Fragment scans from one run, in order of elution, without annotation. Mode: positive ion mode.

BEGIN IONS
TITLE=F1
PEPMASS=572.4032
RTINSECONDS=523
529.394 15
460.268 30
428.783 17
424.300 16
400.295 15
400.249 19
375.190 14
339.217 18
332.180 15
330.168 20
329.170 59
328.219 19
327.157 15
322.149 14
313.173 35
283.188 14
280.194 29
279.233 15
279.190 100
278.172 15
270.108 14
266.138 23
248.119 15
235.093 14
202.123 15
184.891 16
151.069 15
112.895 15
END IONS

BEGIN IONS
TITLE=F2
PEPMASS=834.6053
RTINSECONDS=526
818.583 13
817.583 13
816.579 17
651.530 17
618.911 13
494.484 21
493.483 35
492.476 100
475.477 14
474.460 14
474.356 16
459.308 11
442.297 13
413.263 26
390.300 12
385.273 14
361.264 12
265.265 13
264.263 26
236.231 16
236.178 13
224.249 13
217.096 20
206.869 14
185.071 13
184.068 47
180.182 11
146.829 12
END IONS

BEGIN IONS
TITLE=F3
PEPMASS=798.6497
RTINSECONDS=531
796.682 3
795.622 6
737.508 3
736.532 4
735.532 4
657.568 3
619.950 4
493.681 3
479.257 3
413.264 8
408.348 3
338.294 4
332.182 4
307.270 4
268.274 3
241.194 3
195.996 3
186.069 7
185.073 12
184.068 100
177.105 3
175.120 3
173.074 3
126.051 3
124.991 3
120.885 3
98.977 3
52.928 3
END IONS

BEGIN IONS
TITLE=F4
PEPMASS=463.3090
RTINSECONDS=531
436.152 53
388.411 51
364.222 100
364.033 48
361.279 52
355.081 56
353.191 46
351.178 96
337.201 56
329.233 44
300.055 53
298.262 64
289.003 49
287.015 60
238.178 59
220.868 46
219.039 44
209.061 44
203.101 56
194.115 48
176.102 64
175.823 63
168.982 62
160.979 60
159.061 52
146.105 85
141.053 51
103.065 43
END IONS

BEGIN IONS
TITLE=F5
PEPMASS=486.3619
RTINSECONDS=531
484.170 89
443.294 53
443.232 61
422.809 73
419.246 69
406.348 75
385.232 73
378.276 66
377.239 83
377.205 62
375.245 100
374.229 86
367.725 55
362.115 77
344.869 55
341.239 73
333.198 69
333.140 66
316.213 64
301.677 94
286.274 83
221.028 59
219.127 56
217.035 86
203.058 59
197.070 67
152.931 70
130.996 62
END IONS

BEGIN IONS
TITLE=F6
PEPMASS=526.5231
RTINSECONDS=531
478.325 29
467.041 33
383.327 30
360.795 31
349.049 29
331.213 27
324.177 32
323.139 30
321.207 32
313.205 37
298.328 27
298.301 26
295.188 30
288.300 38
283.252 27
270.277 100
242.246 32
241.213 29
227.091 41
226.082 32
200.137 34
179.142 27
175.027 35
171.130 28
153.998 28
133.076 34
123.109 31
96.912 28
END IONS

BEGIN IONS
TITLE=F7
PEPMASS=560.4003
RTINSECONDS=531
557.539 93
541.034 60
501.380 58
500.368 84
498.355 81
496.252 66
451.221 100
446.242 82
443.332 61
431.718 62
429.274 77
388.256 61
386.219 61
378.113 69
367.950 65
350.228 58
321.218 59
305.278 67
305.212 72
255.133 59
252.013 57
223.053 70
217.047 58
209.124 76
197.078 62
179.064 66
169.083 58
118.013 58
END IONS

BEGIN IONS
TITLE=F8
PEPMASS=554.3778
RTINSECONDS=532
552.633 100
552.349 39
550.639 43
506.352 68
469.348 34
425.310 35
417.334 40
414.275 35
412.770 38
390.154 47
386.254 34
366.254 47
349.287 35
345.279 34
339.219 35
321.314 36
314.736 40
313.199 36
297.071 40
281.056 38
239.107 40
236.127 41
221.143 37
189.100 37
177.121 34
166.085 52
144.068 38
141.155 36
END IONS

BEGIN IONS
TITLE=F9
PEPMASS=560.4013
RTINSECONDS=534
557.559 32
557.155 29
554.289 38
540.340 30
518.832 26
508.376 28
504.316 27
503.333 57
500.370 100
499.409 30
498.356 26
494.304 30
451.220 26
375.310 32
339.239 28
337.201 28
336.134 36
306.162 31
252.120 28
250.172 28
197.101 31
197.078 55
184.067 32
179.064 51
173.077 27
151.069 30
149.124 26
120.989 27
END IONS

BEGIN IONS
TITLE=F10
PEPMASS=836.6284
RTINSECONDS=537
834.635 17
834.533 24
777.571 24
777.539 21
748.500 18
693.612 21
664.283 17
651.539 19
475.381 15
474.244 16
441.307 15
437.191 21
425.383 16
409.241 17
402.248 15
361.287 25
341.746 16
339.220 24
297.095 18
283.992 16
262.049 43
239.137 19
217.100 28
216.081 19
207.989 17
184.067 100
146.975 16
66.035 18
END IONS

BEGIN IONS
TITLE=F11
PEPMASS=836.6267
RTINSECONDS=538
778.543 15
774.540 20
766.577 15
747.482 14
695.186 15
694.635 16
655.548 12
653.551 34
644.288 27
577.522 14
513.497 15
477.326 14
449.368 15
447.830 15
420.743 15
416.205 13
414.276 22
391.409 13
391.224 14
362.274 13
361.257 15
301.025 15
297.091 14
284.278 14
262.054 15
217.101 38
184.067 100
149.126 16
END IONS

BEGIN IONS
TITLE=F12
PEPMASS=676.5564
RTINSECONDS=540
674.584 4
674.447 4
621.319 6
566.243 6
565.241 6
509.183 5
392.776 4
368.366 4
339.344 5
338.336 16
337.238 4
333.111 4
321.311 6
280.083 4
279.115 5
264.270 5
223.761 5
205.033 4
198.185 4
190.108 4
185.072 22
184.068 100
149.123 4
124.994 6
98.079 4
92.008 4
55.040 6
49.008 4
END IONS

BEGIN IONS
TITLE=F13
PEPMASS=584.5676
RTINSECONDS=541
582.911 36
582.399 32
529.362 35
517.189 44
506.357 35
486.212 33
478.348 30
457.247 30
403.902 33
398.367 34
397.371 37
329.186 38
328.315 42
314.211 33
311.292 31
309.125 34
308.185 32
305.731 36
305.011 36
302.234 34
300.285 100
283.258 37
282.269 30
256.308 32
238.102 46
202.056 29
181.080 30
64.974 35
END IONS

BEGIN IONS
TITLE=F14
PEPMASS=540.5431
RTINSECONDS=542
520.923 5
427.396 7
423.150 6
339.216 7
313.296 5
313.203 5
312.293 22
311.291 97
300.310 5
298.303 7
297.277 5
285.291 17
284.292 49
283.259 35
274.261 8
257.263 29
256.297 6
256.260 100
235.060 5
230.244 8
229.231 6
209.899 7
208.122 5
202.141 6
179.075 5
107.078 5
71.999 6
68.959 6
END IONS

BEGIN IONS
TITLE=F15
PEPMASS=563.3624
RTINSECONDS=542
561.393 26
560.390 58
556.408 22
501.388 21
500.384 18
453.227 17
392.216 21
327.155 34
313.178 20
310.308 18
277.172 49
266.137 20
254.138 22
249.006 18
237.111 17
199.980 18
198.093 21
197.075 100
190.127 21
189.083 19
180.064 22
173.076 30
172.944 19
127.984 18
125.091 21
124.995 22
121.062 22
48.921 17
END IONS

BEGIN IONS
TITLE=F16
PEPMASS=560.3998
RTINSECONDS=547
528.315 61
526.222 51
507.923 49
501.400 55
501.371 63
500.364 87
448.261 82
430.285 53
414.255 47
410.002 56
397.319 45
388.239 72
386.070 50
346.800 47
339.111 55
336.139 44
301.011 56
295.195 72
276.129 69
256.273 45
255.137 47
237.128 50
236.129 100
217.153 64
216.095 46
187.029 45
145.098 50
107.959 49
END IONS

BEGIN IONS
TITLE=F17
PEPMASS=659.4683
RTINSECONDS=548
659.463 96
657.395 41
644.308 38
643.289 100
599.431 76
547.325 40
508.960 44
487.314 43
438.995 50
339.290 41
335.177 38
322.139 37
292.151 39
289.105 40
279.122 47
269.141 54
266.102 45
259.198 38
255.245 37
246.154 42
228.130 42
222.076 47
215.114 43
207.075 42
175.091 41
149.014 39
129.984 38
116.076 45
END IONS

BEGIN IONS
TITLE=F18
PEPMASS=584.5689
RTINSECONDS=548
582.298 40
566.568 44
551.487 40
545.245 38
522.523 39
505.420 39
505.358 40
500.886 35
477.169 37
413.256 49
403.174 41
397.367 40
392.264 44
379.252 35
339.206 48
328.316 65
311.289 100
310.091 35
301.298 35
301.289 81
301.135 37
300.288 86
294.171 45
292.215 43
284.294 41
284.268 35
256.261 41
225.051 50
END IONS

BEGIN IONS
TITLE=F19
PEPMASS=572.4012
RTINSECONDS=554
513.364 17
512.374 52
481.277 15
460.265 37
400.246 46
377.219 15
339.214 17
317.173 22
288.115 15
279.189 15
268.141 14
267.142 34
266.135 100
249.131 26
248.122 87
247.101 16
235.048 16
230.112 24
227.208 17
221.931 16
220.124 15
203.121 14
202.115 28
194.121 29
192.980 15
188.095 14
124.917 14
113.130 16
END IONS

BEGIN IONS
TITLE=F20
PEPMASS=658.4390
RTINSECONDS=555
655.549 45
655.471 40
643.291 40
607.089 39
598.405 61
550.483 47
546.297 55
466.330 41
428.277 40
425.260 47
371.347 37
312.161 37
310.160 43
293.157 53
292.148 100
282.112 38
256.124 43
246.148 47
239.082 38
233.069 37
205.142 43
183.018 50
177.101 38
166.080 40
165.967 52
145.044 37
133.065 39
57.955 40
END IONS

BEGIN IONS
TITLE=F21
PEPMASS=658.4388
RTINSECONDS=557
658.430 100
656.445 12
655.598 13
598.401 14
577.460 16
530.356 16
499.310 16
498.182 11
488.271 14
486.278 13
421.257 14
399.348 14
392.308 16
391.303 12
385.218 14
339.198 13
335.198 14
310.168 14
305.132 12
292.148 17
274.133 12
246.149 12
243.051 15
221.136 13
219.156 16
166.085 17
146.969 13
116.078 17
END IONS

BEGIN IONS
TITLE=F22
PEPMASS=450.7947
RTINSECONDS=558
448.301 55
442.788 53
441.779 55
420.804 71
370.758 82
370.252 58
361.264 56
360.772 70
359.194 53
357.240 56
339.235 69
322.667 69
320.038 73
283.273 65
282.275 100
279.807 70
279.727 62
264.262 84
263.191 54
258.222 73
245.028 90
223.909 55
219.018 56
211.022 53
191.036 55
185.007 70
152.983 56
137.090 56
END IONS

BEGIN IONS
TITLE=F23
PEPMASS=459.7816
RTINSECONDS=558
457.349 22
457.318 18
456.915 17
441.240 18
440.876 22
421.208 22
419.694 24
419.124 20
379.840 16
379.744 19
360.697 25
351.256 17
351.223 21
339.210 16
336.138 17
278.992 20
273.167 19
273.000 20
264.270 100
254.994 16
252.265 18
239.122 18
223.091 20
220.930 18
220.162 16
172.983 17
120.079 19
61.019 16
END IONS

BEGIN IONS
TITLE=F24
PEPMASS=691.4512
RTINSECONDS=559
689.479 58
688.473 60
670.525 42
632.416 40
631.421 93
628.447 41
579.315 48
576.370 47
520.342 53
516.279 47
505.344 47
498.342 40
459.274 42
451.272 38
335.326 42
325.158 100
313.210 54
309.128 43
308.146 46
304.157 44
277.154 39
252.095 42
251.087 73
234.082 39
213.102 38
184.078 46
174.079 38
160.979 41
END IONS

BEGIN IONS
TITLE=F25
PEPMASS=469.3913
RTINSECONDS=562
467.209 54
450.254 60
429.319 78
414.048 57
408.227 52
407.263 52
397.863 55
397.133 58
381.879 62
368.358 54
345.131 74
319.043 57
295.219 62
280.030 66
265.268 69
264.270 75
253.290 63
252.259 77
231.015 58
201.001 100
196.199 68
182.107 63
173.114 71
172.110 89
158.988 60
140.980 51
118.028 58
116.060 68
END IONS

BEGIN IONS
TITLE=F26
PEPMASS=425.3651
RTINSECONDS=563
423.695 45
423.277 63
420.816 60
394.102 82
383.257 73
380.395 63
369.195 84
363.878 55
359.059 43
347.008 61
343.215 58
339.235 70
284.023 69
276.009 88
265.135 61
264.045 49
188.999 100
187.002 66
184.070 66
178.934 43
171.000 75
165.048 82
160.134 64
153.986 66
128.981 40
121.023 84
115.070 82
113.130 54
END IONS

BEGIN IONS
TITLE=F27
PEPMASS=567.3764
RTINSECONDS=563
567.382 15
565.451 16
565.257 19
565.143 21
539.374 20
532.856 18
506.337 20
499.422 17
456.299 16
332.701 18
328.155 16
327.158 42
313.174 36
311.297 20
310.301 18
289.173 16
279.910 20
278.172 20
277.174 100
269.132 19
246.151 20
235.130 15
202.135 23
193.035 16
158.980 19
137.044 18
104.988 19
104.097 20
END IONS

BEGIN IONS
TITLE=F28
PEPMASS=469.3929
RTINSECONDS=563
467.364 71
461.943 39
451.289 64
432.789 54
432.251 59
431.263 57
421.366 55
404.214 67
387.208 58
336.153 60
336.120 45
322.138 59
306.719 71
280.087 56
265.216 57
264.268 100
252.266 56
235.094 52
201.005 45
187.143 57
182.086 56
175.012 48
172.109 69
144.065 58
128.111 48
99.035 52
97.092 48
58.020 45
END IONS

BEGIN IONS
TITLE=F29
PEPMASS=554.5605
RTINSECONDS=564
552.631 69
552.343 37
551.627 90
547.989 38
513.278 33
457.366 33
456.409 48
439.791 36
383.237 36
379.422 36
356.064 36
312.293 86
311.298 58
301.145 35
300.283 54
299.067 47
287.025 45
284.264 38
283.259 42
280.267 37
271.273 100
270.277 38
269.138 42
254.276 35
254.121 43
231.965 32
208.958 35
187.871 40
END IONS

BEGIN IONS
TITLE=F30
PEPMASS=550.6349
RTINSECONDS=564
550.627 100
548.417 14
529.994 19
503.302 16
494.092 15
491.283 15
478.356 20
477.400 18
476.385 15
436.776 20
394.414 17
393.210 17
385.460 21
382.731 15
379.410 18
362.293 25
348.339 14
313.175 14
311.289 35
280.263 14
202.118 16
193.077 13
177.116 13
173.072 17
157.092 19
130.957 25
115.962 17
102.976 13
END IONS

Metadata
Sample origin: Homo sapiens
Acquired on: maXis
Clinical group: cystic fibrosis
Material: sputum
Extract: ethyl acetate then methanol
Project: Old Sputum Longitudinal
